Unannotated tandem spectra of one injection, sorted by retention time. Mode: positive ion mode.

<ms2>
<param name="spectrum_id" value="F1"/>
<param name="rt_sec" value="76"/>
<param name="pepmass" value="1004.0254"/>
<mz_values>83.0211 86.0978 132.9930 223.1069 278.9729 329.9773 368.2343 419.0044 443.9551 484.9661 485.9064 502.7690 549.9091 609.0591 618.6220 640.6284 642.7568 657.9797 683.0853 686.1187 690.7025 692.7903 700.1345 723.2838 731.7391 744.9197 773.2979 921.9910 941.5350 943.9835 944.9536 945.0071 945.9943 952.7565</mz_values>
<intensity_values>6 7 10 6 10 6 4 6 4 6 7 5 4 5 7 4 6 4 6 4 6 7 5 4 6 4 4 4 7 100 5 10 7 4</intensity_values>
</ms2>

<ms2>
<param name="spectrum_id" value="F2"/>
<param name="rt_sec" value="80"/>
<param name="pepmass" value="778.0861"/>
<mz_values>222.9211 225.0406 225.9304 234.9664 246.9361 262.8281 317.9395 320.0435 341.8778 359.8394 361.9699 389.9356 409.9533 448.8254 468.8445 490.0050 516.8431 518.9205 519.1033 541.9604 586.8898 589.1494 592.0403 642.9394 646.9028 661.2069 693.1334 693.9984 694.6431 695.0120 699.2416 709.9471 718.8953 736.0256 736.1133 778.0869</mz_values>
<intensity_values>21 14 16 12 14 14 11 16 17 15 20 16 20 9 8 16 11 10 16 14 10 10 9 6 7 17 8 100 9 10 6 10 14 18 20 30</intensity_values>
</ms2>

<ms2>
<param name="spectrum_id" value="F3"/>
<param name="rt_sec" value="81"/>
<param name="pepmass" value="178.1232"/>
<mz_values>78.9972 107.9513 113.0392 116.9816 119.0473 119.0857 128.9532 134.0714 134.1084 135.0736 137.9926 141.9533 147.0062 149.0144 150.0149 150.1017 155.0355 159.0582 159.0833 162.0895 178.1244</mz_values>
<intensity_values>10 6 5 7 12 8 7 4 5 5 3 6 7 8 7 8 9 7 6 4 100</intensity_values>
</ms2>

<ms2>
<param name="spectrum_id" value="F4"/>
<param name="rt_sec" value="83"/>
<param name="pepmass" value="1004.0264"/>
<mz_values>90.9749 173.0854 189.2427 247.9267 248.9241 256.9642 454.9039 460.4937 483.0017 527.3653 531.9545 547.5383 552.9076 599.9249 656.7111 673.4180 677.9706 700.8140 700.9484 706.8649 720.5911 761.7282 787.4188 800.0941 800.8881 824.8455 828.3537 829.8125 865.6865 923.7104 943.8896 943.9940 944.9988</mz_values>
<intensity_values>8 9 4 14 9 8 9 14 7 14 7 13 9 7 8 15 11 11 6 10 12 6 9 7 8 12 12 6 9 9 11 100 62</intensity_values>
</ms2>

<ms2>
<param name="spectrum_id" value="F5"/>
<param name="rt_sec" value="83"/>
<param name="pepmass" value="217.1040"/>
<mz_values>78.9973 116.0056 116.9750 117.0685 124.9453 125.0062 132.9979 134.9566 134.9854 135.0130 135.0744 137.0695 145.0643 158.9697 161.1349 176.0070 177.0885 181.1225 193.0182 199.1022 209.0695 217.1037</mz_values>
<intensity_values>13 13 6 11 13 10 10 14 11 21 11 11 16 11 8 8 8 9 10 9 8 100</intensity_values>
</ms2>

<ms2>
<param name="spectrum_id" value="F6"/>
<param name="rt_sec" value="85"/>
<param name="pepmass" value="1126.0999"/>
<mz_values>116.9342 118.0642 146.0615 159.0961 170.0562 188.0694 189.0751 201.0834 203.0852 205.0990 206.1009 207.1165 209.0946 211.1707 247.9300 298.8694 320.8987 566.8819 626.6901 650.7178 668.3717 678.0241 718.7973 783.7819 790.0024 844.8830 913.4592 921.5063 922.0156 923.0014 923.0953 943.9813 944.9752 969.9622 977.9328 1032.7375</mz_values>
<intensity_values>6 7 21 9 6 88 19 14 6 100 14 5 7 5 5 7 5 6 6 5 7 7 5 5 6 6 7 7 51 10 5 12 6 6 10 6</intensity_values>
</ms2>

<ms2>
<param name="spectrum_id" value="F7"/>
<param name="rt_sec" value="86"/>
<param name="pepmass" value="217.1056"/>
<mz_values>84.9611 97.0256 106.9923 125.9871 127.0488 134.9828 141.0552 144.9243 145.0648 153.0008 155.0617 169.0317 174.9813 177.9835 183.0992 187.9608 192.9984 193.0391 199.0970 199.9494 217.1063</mz_values>
<intensity_values>8 6 4 6 2 5 7 5 20 19 3 4 6 4 4 5 6 5 5 7 100</intensity_values>
</ms2>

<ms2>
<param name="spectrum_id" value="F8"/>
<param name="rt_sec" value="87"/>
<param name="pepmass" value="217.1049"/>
<mz_values>106.9924 125.9800 132.9376 134.9432 135.9871 138.0771 140.9087 145.0628 152.9981 160.9892 174.9850 185.0616 189.1153 193.0063 193.1226 195.0485 199.1439 199.1664 200.1286 201.0200 202.1026 211.0226 217.1048</mz_values>
<intensity_values>9 7 10 13 8 7 8 11 17 11 7 12 10 6 13 10 13 17 10 11 6 8 100</intensity_values>
</ms2>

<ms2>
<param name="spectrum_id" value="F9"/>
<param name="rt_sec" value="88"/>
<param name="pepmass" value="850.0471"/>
<mz_values>543.9604 675.9774 808.0011 809.0067 810.0324 850.0432</mz_values>
<intensity_values>6 4 100 11 4 18</intensity_values>
</ms2>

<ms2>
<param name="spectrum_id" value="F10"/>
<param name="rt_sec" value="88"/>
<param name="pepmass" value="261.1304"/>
<mz_values>86.1070 90.9781 140.1162 141.9613 159.9662 162.0073 176.9872 185.9801 198.9570 202.0847 213.9820 215.9302 226.1040 239.0276 239.0556 239.9975 242.0323 243.1421 244.9919 250.9941 261.1322</mz_values>
<intensity_values>8 10 12 11 7 7 26 9 13 7 5 7 9 12 10 5 9 8 9 7 100</intensity_values>
</ms2>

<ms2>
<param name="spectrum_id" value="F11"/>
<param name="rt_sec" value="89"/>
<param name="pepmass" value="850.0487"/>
<mz_values>228.9039 247.9348 268.9302 807.9993 809.0025 850.0436</mz_values>
<intensity_values>4 5 5 100 17 26</intensity_values>
</ms2>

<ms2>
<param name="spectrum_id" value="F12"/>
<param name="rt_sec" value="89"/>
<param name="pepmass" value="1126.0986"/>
<mz_values>125.1070 146.0613 147.0626 159.0883 186.9942 188.0709 189.0762 198.0799 201.1090 205.0972 206.1030 207.0999 209.0848 219.0977 235.0968 268.0065 275.2084 491.4064 569.9069 617.0427 625.3331 626.0375 638.0264 701.4354 767.8286 776.9066 790.0077 855.6656 856.1412 859.8455 922.0043 939.7560 944.0049 957.4315 1039.9189 1065.9703</mz_values>
<intensity_values>5 10 11 12 8 81 11 8 12 100 25 5 12 6 8 7 5 7 5 7 7 6 6 5 7 7 6 6 7 4 42 6 8 6 6 5</intensity_values>
</ms2>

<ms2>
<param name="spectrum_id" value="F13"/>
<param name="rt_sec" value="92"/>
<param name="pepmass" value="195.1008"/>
<mz_values>89.0669 111.9338 116.0724 131.9729 134.0983 135.0425 137.0863 149.0689 152.9455 165.9871 177.1051 179.0027 179.0872 195.1020</mz_values>
<intensity_values>6 12 16 17 13 52 11 13 13 24 14 12 8 100</intensity_values>
</ms2>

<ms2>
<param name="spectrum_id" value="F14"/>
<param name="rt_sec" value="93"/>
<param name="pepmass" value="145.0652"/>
<mz_values>84.9599 85.0276 85.9670 102.9677 113.1417 118.0626 122.0183 126.0940 127.0210 132.0099 133.0190 145.0648</mz_values>
<intensity_values>11 5 9 2 9 7 16 7 8 10 6 100</intensity_values>
</ms2>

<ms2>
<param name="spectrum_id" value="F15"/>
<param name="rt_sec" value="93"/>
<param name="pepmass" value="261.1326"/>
<mz_values>83.0186 118.9420 130.0538 132.0998 136.9306 136.9501 145.0603 159.9436 161.9211 162.9697 168.9867 173.0188 177.1883 177.9807 185.9818 188.0738 190.9214 195.0097 196.9449 202.9729 211.0913 212.9524 213.0939 221.0710 230.8186 236.9465 261.1356</mz_values>
<intensity_values>6 5 7 12 5 4 7 11 5 5 9 5 2 4 6 7 6 5 5 4 5 3 5 8 7 6 100</intensity_values>
</ms2>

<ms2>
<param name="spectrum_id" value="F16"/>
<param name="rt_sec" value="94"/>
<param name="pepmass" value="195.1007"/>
<mz_values>77.0380 93.0725 125.9704 135.0438 137.0568 146.8853 150.0897 159.0903 161.1326 169.0199 172.9926 177.1124 179.0981 195.1018</mz_values>
<intensity_values>7 7 6 11 4 4 5 6 8 5 5 7 8 100</intensity_values>
</ms2>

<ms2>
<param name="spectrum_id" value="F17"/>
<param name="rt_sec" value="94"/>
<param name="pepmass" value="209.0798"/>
<mz_values>86.9939 88.9500 99.0033 126.9494 126.9968 131.0859 144.9457 149.0232 150.0939 163.0231 164.0722 164.1044 164.9298 165.0790 167.0299 167.0483 168.9217 171.9030 182.9529 184.9497 186.9395 187.0302 199.0075 206.9357 209.0806</mz_values>
<intensity_values>15 10 14 22 15 12 5 14 5 15 12 14 6 19 13 15 6 15 14 13 20 14 13 7 100</intensity_values>
</ms2>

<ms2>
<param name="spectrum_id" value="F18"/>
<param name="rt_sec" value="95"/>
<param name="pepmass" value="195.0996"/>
<mz_values>97.0241 99.0035 109.0677 109.9567 119.0855 126.9989 129.1033 129.9820 130.9277 135.0418 138.9516 145.9646 146.0379 152.9229 166.9422 170.9714 172.9465 195.1005</mz_values>
<intensity_values>3 4 5 6 4 5 5 2 4 6 2 3 2 5 3 4 3 100</intensity_values>
</ms2>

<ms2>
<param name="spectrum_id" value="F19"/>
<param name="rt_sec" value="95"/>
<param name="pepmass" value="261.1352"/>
<mz_values>84.0418 86.0977 109.9749 114.9725 116.9736 132.1033 132.9763 135.9422 141.9587 142.9484 143.0153 153.0504 157.9740 158.9738 159.9561 177.9857 178.9274 191.0631 191.2090 195.9919 196.9187 198.1112 201.0945 202.0874 207.0390 220.0895 233.0172 233.0564 233.2944 237.0220 239.0080 239.0547 244.1190</mz_values>
<intensity_values>17 100 8 26 21 49 24 12 14 21 24 19 23 53 30 23 12 21 21 19 21 26 37 17 29 17 14 21 10 9 21 25 28</intensity_values>
</ms2>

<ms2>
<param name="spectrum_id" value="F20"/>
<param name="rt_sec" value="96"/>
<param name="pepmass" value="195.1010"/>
<mz_values>83.0852 84.0771 103.8904 106.9899 125.0025 133.0180 135.0321 141.9706 165.0084 168.9730 170.9797 195.1009</mz_values>
<intensity_values>3 1 2 5 4 4 3 4 4 3 6 100</intensity_values>
</ms2>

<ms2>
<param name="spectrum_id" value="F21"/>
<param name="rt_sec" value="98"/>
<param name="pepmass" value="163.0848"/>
<mz_values>84.9562 87.9993 100.9679 106.9772 109.9944 115.9674 122.0555 122.0697 136.0735 137.0546 137.0819 139.0383 139.9852 144.9929 150.8910 151.0408 154.0844 163.0860</mz_values>
<intensity_values>9 7 7 5 9 5 5 8 23 7 8 6 7 4 5 8 5 100</intensity_values>
</ms2>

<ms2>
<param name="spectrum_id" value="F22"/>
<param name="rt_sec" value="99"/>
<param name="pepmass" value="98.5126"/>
<mz_values>78.0011 80.9753 82.9968 87.0051 96.0095</mz_values>
<intensity_values>15 10 17 100 82</intensity_values>
</ms2>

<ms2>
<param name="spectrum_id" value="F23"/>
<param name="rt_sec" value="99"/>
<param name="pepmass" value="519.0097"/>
<mz_values>155.9809 229.9548 236.9558 247.9173 249.0041 254.9637 293.0743 299.0595 313.0001 317.9705 342.3452 363.9852 373.9854 393.2328 415.0287 427.1609 434.9765 435.9329 438.8968 447.0398 451.4799 457.0492 460.8502 473.9160 476.9724 480.9810 485.3512 493.2379 498.4521 498.4961 499.0058 501.0232 507.4989 508.0007 508.4940 509.5655</mz_values>
<intensity_values>8 9 8 8 9 10 14 8 12 10 8 12 16 11 9 8 11 14 19 9 8 10 8 9 9 8 18 12 9 42 14 8 100 24 9 9</intensity_values>
</ms2>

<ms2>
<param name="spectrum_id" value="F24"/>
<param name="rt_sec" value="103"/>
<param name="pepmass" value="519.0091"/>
<mz_values>173.1268 214.8746 217.8602 229.9197 256.9693 291.1203 319.9348 321.9309 339.9467 345.0915 351.0380 362.9297 393.1675 394.1206 408.8203 410.9844 411.9390 423.1021 425.8488 438.9106 445.9078 459.9039 464.2899 486.3664 489.4910 498.4974 498.9931 499.4919 502.6699 505.0681 507.5037 513.9750 516.5018</mz_values>
<intensity_values>5 13 10 10 6 8 15 16 8 4 9 12 12 14 8 9 7 8 11 9 9 8 7 5 15 100 20 9 12 8 40 8 9</intensity_values>
</ms2>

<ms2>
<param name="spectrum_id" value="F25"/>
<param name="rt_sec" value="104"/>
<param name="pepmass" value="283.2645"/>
<mz_values>98.9733 130.9340 132.9537 133.0924 134.9314 141.9738 160.1719 167.0690 177.1144 183.9035 186.9940 197.0517 207.0180 210.1598 211.0130 215.0353 225.8816 230.0599 247.1674 247.2393 254.1120 258.9973 264.1777 267.1023 277.8476</mz_values>
<intensity_values>46 33 42 21 75 90 71 63 48 65 54 73 42 65 44 62 60 67 65 44 100 87 46 73 50</intensity_values>
</ms2>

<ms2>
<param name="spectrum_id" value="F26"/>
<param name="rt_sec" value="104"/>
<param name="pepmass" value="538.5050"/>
<mz_values>157.9005 207.1005 217.0517 225.0416 225.9274 226.9988 266.0220 266.9946 271.9305 281.8688 300.0703 334.2023 340.3945 345.1674 384.8105 387.1150 395.4714 419.8897 441.9944 451.4845 453.9553 454.9528 462.1704 472.9509 474.9471 492.0109 498.4858 502.7063 507.0956 507.5063 510.5047 518.9978 527.0004 528.4890 529.0159 529.4854</mz_values>
<intensity_values>19 15 18 18 17 21 16 20 13 13 17 13 18 15 15 16 23 14 14 19 15 16 13 15 15 13 15 16 18 100 14 53 16 25 16 14</intensity_values>
</ms2>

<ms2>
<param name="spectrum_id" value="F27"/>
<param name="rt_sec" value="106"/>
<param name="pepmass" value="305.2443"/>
<mz_values>85.0998 113.0608 122.9915 136.9222 137.0135 139.1334 169.0206 171.0172 172.9744 177.0143 192.9441 202.1299 203.9358 206.0041 210.0439 210.9021 217.0221 217.1188 224.9007 243.8773 246.0698 248.9999 251.0568 257.9769 259.1697 263.8763 267.0838 277.0143 279.2116 281.0700 283.0802 286.3215 287.1319 289.0913 289.2027 305.2413</mz_values>
<intensity_values>15 22 18 16 28 25 25 21 20 47 13 24 20 11 16 18 14 11 22 20 14 9 16 19 13 13 15 21 28 22 12 16 19 21 26 100</intensity_values>
</ms2>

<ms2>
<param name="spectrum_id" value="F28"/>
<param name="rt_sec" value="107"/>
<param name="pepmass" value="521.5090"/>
<mz_values>150.9705 154.9967 168.9825 205.0664 213.0073 227.0373 245.0316 249.1392 261.1433 294.9611 299.9290 300.0450 339.9705 356.0544 361.0078 376.9875 403.8567 404.8625 413.1495 431.9460 451.4908 451.9922 453.9885 471.4042 480.4755 487.9100 498.4903 498.9773 500.5026 507.5005 507.7078 508.0080 508.4984 508.9901 511.9921 517.0105</mz_values>
<intensity_values>17 14 15 13 12 11 12 12 12 14 17 14 17 11 14 11 12 11 10 14 15 13 10 13 17 12 100 12 15 74 11 27 11 20 13 13</intensity_values>
</ms2>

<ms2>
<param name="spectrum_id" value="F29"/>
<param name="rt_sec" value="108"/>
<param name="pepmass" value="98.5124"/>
<mz_values>82.0131 82.9983 86.0059 87.0042 88.0239 94.0290 96.0100 96.0777</mz_values>
<intensity_values>12 15 11 90 14 16 100 4</intensity_values>
</ms2>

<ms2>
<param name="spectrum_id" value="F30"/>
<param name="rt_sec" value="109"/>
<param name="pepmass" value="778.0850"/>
<mz_values>188.0426 207.1022 223.0639 243.9400 249.9389 253.9251 264.9283 279.1322 285.0190 292.9653 322.9653 339.9348 347.9771 353.8128 429.9580 472.7386 484.0995 501.9568 541.9611 561.1612 602.9770 621.1375 631.0586 634.9076 670.9283 671.2335 674.9871 692.3483 693.9951 696.7478 733.3452 736.0317 736.0778 737.0183 738.0516 778.0841</mz_values>
<intensity_values>15 11 10 27 23 13 15 12 9 16 11 12 13 16 16 13 15 13 11 9 11 9 14 15 14 23 18 9 100 9 12 42 12 10 13 15</intensity_values>
</ms2>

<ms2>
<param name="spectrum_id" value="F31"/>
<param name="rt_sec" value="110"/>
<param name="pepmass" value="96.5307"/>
<mz_values>88.2974</mz_values>
<intensity_values>100</intensity_values>
</ms2>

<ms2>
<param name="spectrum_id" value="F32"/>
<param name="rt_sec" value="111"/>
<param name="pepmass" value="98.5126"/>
<mz_values>87.0037 94.9931 95.0125 95.0321 96.0110 97.0121</mz_values>
<intensity_values>97 15 31 17 100 21</intensity_values>
</ms2>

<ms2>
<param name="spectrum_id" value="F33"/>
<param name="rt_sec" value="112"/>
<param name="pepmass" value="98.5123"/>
<mz_values>78.0001 82.9979 87.0052 88.0227 96.0089</mz_values>
<intensity_values>38 18 100 23 62</intensity_values>
</ms2>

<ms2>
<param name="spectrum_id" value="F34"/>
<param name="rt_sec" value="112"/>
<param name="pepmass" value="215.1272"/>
<mz_values>82.0562 84.0891 113.0586 133.9264 147.0034 174.9578 181.0439 191.0069 193.9870 215.1278</mz_values>
<intensity_values>7 8 7 4 5 6 9 8 9 100</intensity_values>
</ms2>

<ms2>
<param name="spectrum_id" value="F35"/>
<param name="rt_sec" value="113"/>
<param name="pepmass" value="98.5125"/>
<mz_values>80.9739 96.0097</mz_values>
<intensity_values>34 100</intensity_values>
</ms2>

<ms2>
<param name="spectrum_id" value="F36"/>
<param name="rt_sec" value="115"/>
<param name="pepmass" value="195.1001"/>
<mz_values>80.9943 89.0608 93.0690 99.0047 107.0563 126.9538 131.0889 135.0465 136.0499 154.9815 154.9969 161.0781 170.9726 172.0168 177.0071 187.0012 188.9165 195.1020</mz_values>
<intensity_values>9 10 10 9 11 9 9 8 9 10 8 3 16 17 7 9 10 100</intensity_values>
</ms2>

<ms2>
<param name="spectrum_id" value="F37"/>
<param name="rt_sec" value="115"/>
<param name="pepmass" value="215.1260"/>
<mz_values>86.9543 115.9577 119.0867 131.9300 132.9364 139.0567 144.0090 152.1085 161.1247 163.1163 170.9608 174.9967 176.9695 177.0468 190.1467 192.9612 200.1327 215.1244</mz_values>
<intensity_values>8 9 6 5 7 7 11 4 14 6 8 9 7 9 13 4 10 100</intensity_values>
</ms2>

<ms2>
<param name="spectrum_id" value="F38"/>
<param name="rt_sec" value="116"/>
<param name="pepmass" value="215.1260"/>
<mz_values>88.9526 107.0847 113.9640 128.0164 131.9330 132.8878 133.9640 136.0387 139.0741 141.0572 153.0887 155.0640 158.1654 174.0766 174.9930 185.9259 189.0004 190.1409 193.0635 205.0293 215.1255</mz_values>
<intensity_values>6 7 6 3 6 5 6 5 5 7 5 7 6 5 9 6 5 6 7 6 100</intensity_values>
</ms2>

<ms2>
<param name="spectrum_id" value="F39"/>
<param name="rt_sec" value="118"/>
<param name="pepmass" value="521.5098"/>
<mz_values>126.9786 150.9665 166.0275 201.0707 219.0567 227.1526 229.0392 233.0380 247.9392 248.9494 267.0204 276.8575 277.0068 293.1618 307.0018 324.2146 325.9141 326.1397 341.9337 375.0600 395.4514 404.9870 417.1952 425.4203 436.1259 442.4836 451.4966 462.9970 470.1107 480.1621 498.4947 498.9860 499.4773 507.4957 508.0030 508.4978</mz_values>
<intensity_values>11 12 10 8 11 8 9 9 32 16 11 11 7 9 14 8 11 10 7 8 11 12 11 8 11 29 10 18 11 11 63 21 9 100 23 16</intensity_values>
</ms2>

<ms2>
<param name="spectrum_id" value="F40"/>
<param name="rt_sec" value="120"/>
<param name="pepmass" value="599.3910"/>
<mz_values>84.0800 142.8601 166.1572 174.0769 203.1141 216.1212 232.9835 246.1562 294.9814 298.2035 299.2009 302.1921 308.9240 310.9509 328.8608 335.8006 368.8955 385.2503 393.8875 394.1104 403.0434 409.0696 438.0224 452.8175 487.9105 496.6523 498.1761 519.7003 538.5289 541.0169 541.9409 546.4595 563.9769 574.5768 581.5331 599.3880</mz_values>
<intensity_values>34 21 26 19 17 52 17 17 15 47 24 54 18 17 17 19 17 16 16 24 15 20 20 16 15 18 16 24 17 20 24 20 16 15 18 100</intensity_values>
</ms2>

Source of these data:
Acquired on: maXis 4G
Run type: blank
Title: Nobel twin study blood plasma
Keywords: blood, serum, twins, NAFLD, Cirrhosis
